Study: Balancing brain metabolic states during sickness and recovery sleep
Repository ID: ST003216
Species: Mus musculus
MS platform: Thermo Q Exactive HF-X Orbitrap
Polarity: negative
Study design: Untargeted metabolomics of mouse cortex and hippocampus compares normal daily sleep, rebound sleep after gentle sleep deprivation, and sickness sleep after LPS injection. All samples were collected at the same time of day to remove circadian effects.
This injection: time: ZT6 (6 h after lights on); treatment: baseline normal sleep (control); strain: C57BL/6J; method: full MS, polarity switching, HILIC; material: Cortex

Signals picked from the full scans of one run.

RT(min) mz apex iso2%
2.99 228.0889 4.5e5 -
2.99 151.0624 4.4e5 -
2.99 229.0842 4.3e5 -
2.99 255.1000 4.2e5 -
2.99 183.0674 4.2e5 -
2.99 215.1046 4.0e5 -
2.99 164.0465 4.0e5 -
2.99 174.0672 3.9e5 -
2.99 230.1046 3.8e5 -
2.99 179.0568 3.8e5 -
2.99 94.0046 3.8e5 -
2.99 191.0938 3.7e5 -
2.99 241.0840 3.5e5 -
2.99 199.0737 3.4e5 -
2.99 176.0577 3.3e5 -
2.99 224.0936 3.3e5 -
2.99 211.0737 3.2e5 -
2.99 147.0310 3.1e5 -
2.99 162.0309 3.1e5 -
2.99 215.0687 3.0e5 -
3.00 157.1233 4.1e6 -
3.00 218.1033 3.1e6 -
3.00 378.2415 1.1e6 -
3.00 432.1809 5.0e5 -
3.04 129.0920 2.5e6 -
3.06 138.0196 3.2e6 -
3.10 101.0607 4.2e6 -
3.10 76.9700 5.4e5 -
3.12 87.0451 3.5e6 -
3.12 171.0678 4.1e5 -
3.14 143.1076 3.1e6 -
3.14 166.0179 3.0e6 -
3.15 129.0920 2.4e6 -
3.15 88.0404 2.8e5 -
3.17 138.0195 3.2e6 -
3.17 359.0303 3.4e5 -
3.19 157.1233 4.4e6 -
3.19 101.0607 4.3e6 -
3.21 166.0179 4.2e6 -
3.21 121.0294 4.1e6 -
3.21 87.0452 3.6e6 -
3.21 143.1076 3.2e6 -
3.25 87.0088 1.9e6 -
3.27 91.0300 8.0e5 -
3.29 353.1454 5.8e5 -
3.30 93.0345 4.1e6 -
3.30 73.0294 2.2e6 -
3.30 107.0363 1.6e6 -
3.30 84.0091 1.1e6 -
3.30 309.1126 2.7e5 -
3.32 121.0294 4.2e6 -
3.32 83.0251 1.9e6 -
3.32 156.9633 1.5e6 -
3.32 82.0411 1.1e6 -
3.34 101.0607 4.3e6 -
3.34 157.1233 4.1e6 -
3.34 140.9685 4.0e5 -
3.38 187.0419 2.6e6 -
3.40 281.0990 3.1e5 -
3.42 87.0452 4.0e6 -
3.44 75.0087 4.2e6 -
3.44 111.0199 3.5e6 -
3.44 128.0352 2.0e6 -
3.45 157.1233 4.3e6 -
3.45 273.0763 1.1e6 -
3.45 89.0090 1.1e6 -
3.45 236.0047 6.2e5 -
3.45 158.9592 4.9e5 -
3.45 146.9659 4.3e5 -
3.47 89.0390 8.9e5 -
3.49 107.0362 1.5e6 -
3.49 132.0566 8.6e5 -
3.49 145.0519 6.9e5 -
3.49 148.0516 6.7e5 -
3.49 163.0624 6.5e5 -
3.49 133.0518 6.2e5 -
3.49 130.0409 5.0e5 -
3.49 122.0360 4.1e5 -
3.49 118.0410 4.0e5 -
3.49 159.0670 3.6e5 -
3.51 87.0088 2.6e6 -
3.53 171.1390 1.7e6 -
3.55 147.0675 3.1e5 -
3.57 121.0294 3.5e6 -
3.60 143.1076 3.4e6 -
3.60 186.0454 2.2e6 -
3.60 221.0122 5.6e5 -
3.62 93.0344 4.3e6 -
3.62 87.0452 3.9e6 -
3.62 89.2694 1.0e6 -
3.62 88.7802 1.0e6 -
3.62 179.0560 4.2e5 -
3.62 377.1421 3.0e5 -
3.62 289.0371 2.8e5 -
3.62 270.9754 2.7e5 -
3.64 137.0355 3.1e5 -
3.66 89.0318 3.0e6 -
3.66 181.0504 1.9e6 -
3.66 160.0613 4.7e5 -
3.66 110.0359 3.4e5 -
3.68 377.0406 6.1e5 -
3.68 107.0607 3.8e5 -
3.70 178.0178 8.1e5 -
3.70 223.1186 4.4e5 -
3.74 121.0294 4.1e6 -
3.74 87.0452 3.5e6 -
3.74 89.0316 2.3e6 -
3.74 73.0295 1.9e6 -
3.74 191.0197 1.8e6 -
3.75 181.0506 3.6e6 -
3.75 138.0195 3.2e6 -
3.77 125.0243 3.6e5 -
3.79 93.0345 3.9e6 -
3.79 87.0452 3.6e6 -
3.83 107.0363 2.0e6 -
3.83 89.0313 1.3e6 -
3.83 132.0566 1.3e6 -
3.83 163.0626 7.7e5 -
3.83 121.0519 7.6e5 -
3.83 134.0358 6.6e5 -
3.83 148.0516 5.3e5 -
3.83 145.0519 5.1e5 -
3.83 133.0519 4.4e5 -
3.83 150.0672 4.0e5 -
3.83 157.0520 3.6e5 -
3.83 130.0410 3.4e5 -
3.83 175.0625 3.2e5 -
3.83 131.0362 3.1e5 -
3.83 147.0676 3.1e5 -
3.83 177.0782 2.7e5 -
3.85 198.9543 2.7e5 -
3.87 103.0400 2.1e6 -
3.89 138.0196 3.4e6 -
3.89 283.2642 2.8e6 -
3.89 129.0920 2.5e6 -
3.89 89.0316 9.0e5 -
3.89 89.0182 8.1e5 -
3.92 89.0309 8.0e5 -
3.92 89.0259 6.7e5 -
3.94 89.0178 7.0e5 -
3.94 89.0314 6.7e5 -
3.96 138.0195 3.5e6 -
3.96 76.9700 5.7e5 -
3.98 143.1076 3.4e6 -
3.98 174.0407 1.1e6 -
3.98 239.0438 7.8e5 -
3.98 417.1167 4.2e5 -
4.00 93.0345 3.9e6 -
4.00 169.0175 1.3e6 -
4.00 84.0091 1.3e6 -
4.00 115.0400 1.0e6 -
4.00 119.0349 3.9e5 -
4.02 448.0405 6.6e5 -
4.05 107.0362 2.0e6 -
4.05 132.0567 9.2e5 -
4.05 121.0519 7.9e5 -
4.05 163.0625 7.3e5 -
4.05 91.0300 5.6e5 -
4.05 145.0519 5.4e5 -
4.05 147.0674 3.5e5 -
4.05 175.0625 3.2e5 -
4.05 159.0677 3.2e5 -
4.05 126.0308 3.1e5 -
4.07 266.0894 4.2e6 -
4.07 93.0345 3.9e6 -
4.07 541.1720 1.1e6 -
4.07 533.1864 1.1e6 -
4.07 135.0441 1.0e6 -
4.07 477.1773 7.3e5 -
4.07 540.1759 3.1e5 -
4.09 152.0022 6.2e5 -
4.09 134.0597 4.3e5 -
4.09 288.0714 3.9e5 -
4.09 466.1021 3.3e5 -
4.09 134.0506 3.2e5 -
4.09 280.0591 3.0e5 -
4.13 138.0196 3.7e6 -
4.13 199.1703 9.6e5 -
4.13 134.0501 3.7e5 -
4.15 157.1233 4.4e6 -
4.15 121.0294 4.4e6 -
4.15 283.2642 2.8e6 -
4.15 129.0920 2.5e6 -
4.15 73.0295 2.3e6 -
4.15 171.1390 1.6e6 -
4.15 115.0400 9.4e5 -
4.15 140.9862 7.2e5 -
4.17 152.0022 1.0e6 -
4.21 255.2330 3.7e6 -
4.30 109.0406 1.6e6 -
4.30 132.0567 1.2e6 -
4.30 121.0519 9.1e5 -
4.30 163.0625 7.9e5 -
4.30 145.0519 6.8e5 -
4.30 148.0516 6.6e5 -
4.30 91.0301 6.4e5 -
4.30 136.0515 6.3e5 -
4.30 82.0411 6.0e5 -
4.30 120.0566 5.8e5 -
4.30 134.0362 5.3e5 -
